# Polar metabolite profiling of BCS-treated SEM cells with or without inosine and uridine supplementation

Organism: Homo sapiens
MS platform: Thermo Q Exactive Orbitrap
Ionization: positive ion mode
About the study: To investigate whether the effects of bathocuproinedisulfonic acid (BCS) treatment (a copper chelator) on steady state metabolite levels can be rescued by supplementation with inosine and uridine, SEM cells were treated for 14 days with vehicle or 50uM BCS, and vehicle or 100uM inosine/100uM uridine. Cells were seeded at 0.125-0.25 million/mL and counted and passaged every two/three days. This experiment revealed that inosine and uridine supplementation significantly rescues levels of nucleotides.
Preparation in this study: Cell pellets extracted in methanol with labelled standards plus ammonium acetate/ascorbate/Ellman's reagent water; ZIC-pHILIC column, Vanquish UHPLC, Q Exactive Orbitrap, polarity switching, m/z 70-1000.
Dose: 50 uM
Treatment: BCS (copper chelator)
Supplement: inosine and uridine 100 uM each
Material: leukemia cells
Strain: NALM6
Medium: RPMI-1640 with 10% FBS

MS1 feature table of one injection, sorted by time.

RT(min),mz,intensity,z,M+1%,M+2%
10.65,175.148,7.8e4,-,-,-
10.67,290.145,4.9e5,-,-,-
10.67,404.025,3.5e5,-,-,-
10.67,376.134,2.1e5,-,-,-
10.67,208.982,1.7e5,-,-,-
10.67,140.995,1.7e5,-,-,-
10.67,113.023,9.0e4,-,-,-
10.67,196.982,7.1e4,-,-,-
10.67,290.240,6.4e4,-,-,-
10.69,525.089,7.1e4,-,-,-
10.69,463.996,6.4e4,-,-,-
10.69,154.086,6.2e4,-,-,-
10.69,746.566,5.2e4,-,-,-
10.71,181.008,4.5e5,-,-,-
10.71,446.022,1.6e5,-,-,-
10.71,461.996,9.2e4,-,-,-
10.71,184.007,7.0e4,-,-,-
10.71,170.081,6.3e4,-,-,-
10.73,706.511,1.6e5,-,-,-
10.73,262.139,8.3e4,-,-,-
10.73,200.184,7.1e4,-,-,-
10.73,87.055,5.2e4,-,-,-
10.75,246.985,6.9e5,-,-,-
10.75,462.992,3.9e5,-,-,-
10.75,482.997,1.1e5,-,-,-
10.75,542.116,9.4e4,-,-,-
10.75,371.315,8.2e4,-,-,-
10.75,81.045,8.1e4,-,-,-
10.75,415.028,7.9e4,-,-,-
10.75,288.071,7.4e4,-,-,-
10.75,241.154,6.6e4,-,-,-
10.75,254.084,6.1e4,-,-,-
10.77,354.083,1.3e5,-,-,-
10.77,334.984,9.8e4,-,-,-
10.77,404.103,8.4e4,-,-,-
10.77,400.305,7.6e4,-,-,-
10.77,88.039,5.3e4,-,-,-
10.79,291.082,2.6e5,-,-,-
10.79,445.110,1.1e5,-,-,-
10.79,184.067,1.0e5,-,-,-
10.79,409.058,9.3e4,-,-,-
10.79,560.125,8.9e4,-,-,-
10.79,283.175,7.4e4,-,-,-
10.79,137.065,7.0e4,-,-,-
10.81,330.029,2.3e5,-,-,-
10.81,313.064,2.2e5,-,-,-
10.81,408.006,5.9e4,-,-,-
10.83,340.080,6.7e5,1,13,-
10.83,333.043,3.3e5,-,-,-
10.83,230.027,1.5e5,-,-,-
10.83,823.762,1.1e5,-,-,-
10.83,135.102,8.2e4,-,-,-
10.83,214.032,8.0e4,-,-,-
10.83,310.310,6.2e4,-,-,-
10.83,472.048,5.7e4,-,-,-
10.83,401.070,5.6e4,-,-,-
10.85,617.822,4.5e5,-,-,-
10.85,140.034,7.1e4,-,-,-
10.85,117.102,6.2e4,-,-,-
10.85,322.295,6.0e4,-,-,-
10.86,746.098,3.0e5,1,32,-
10.86,328.087,2.4e5,-,-,-
10.86,706.368,2.4e5,-,-,-
10.86,617.696,2.3e5,-,-,-
10.86,444.079,1.5e5,-,-,-
10.86,184.065,1.1e5,-,-,-
10.86,392.062,1.0e5,-,-,-
10.86,449.034,9.1e4,-,-,-
10.86,598.000,9.0e4,-,-,-
10.86,195.003,8.9e4,-,-,-
10.86,426.103,8.1e4,-,-,-
10.86,447.074,7.1e4,-,-,-
10.86,506.257,5.9e4,-,-,-
10.88,291.032,2.8e5,-,-,-
10.88,450.066,1.5e5,-,-,-
10.88,706.654,1.3e5,-,-,-
10.88,870.307,9.2e4,-,-,-
10.88,359.058,8.3e4,-,-,-
10.88,189.051,8.1e4,-,-,-
10.88,505.069,6.2e4,-,-,-
10.88,454.119,6.1e4,-,-,-
10.88,812.613,5.8e4,-,-,-
10.88,349.075,5.7e4,-,-,-
10.88,426.124,5.5e4,-,-,-
10.88,844.434,5.4e4,-,-,-
10.88,170.081,5.4e4,-,-,-
10.88,161.165,5.3e4,-,-,-
10.88,213.094,5.1e4,-,-,-
10.90,477.085,2.5e5,-,-,-
10.90,233.027,2.0e5,-,-,-
10.90,162.040,7.1e4,-,-,-
10.90,351.053,6.7e4,-,-,-
10.90,335.059,5.7e4,-,-,-
10.92,364.098,4.4e5,-,-,-
10.92,303.032,2.5e5,-,-,-
10.92,432.055,1.3e5,-,-,-
10.92,740.010,1.0e5,-,-,-
10.92,360.053,6.6e4,-,-,-
10.92,407.081,6.0e4,-,-,-
10.94,706.225,3.7e5,-,-,-
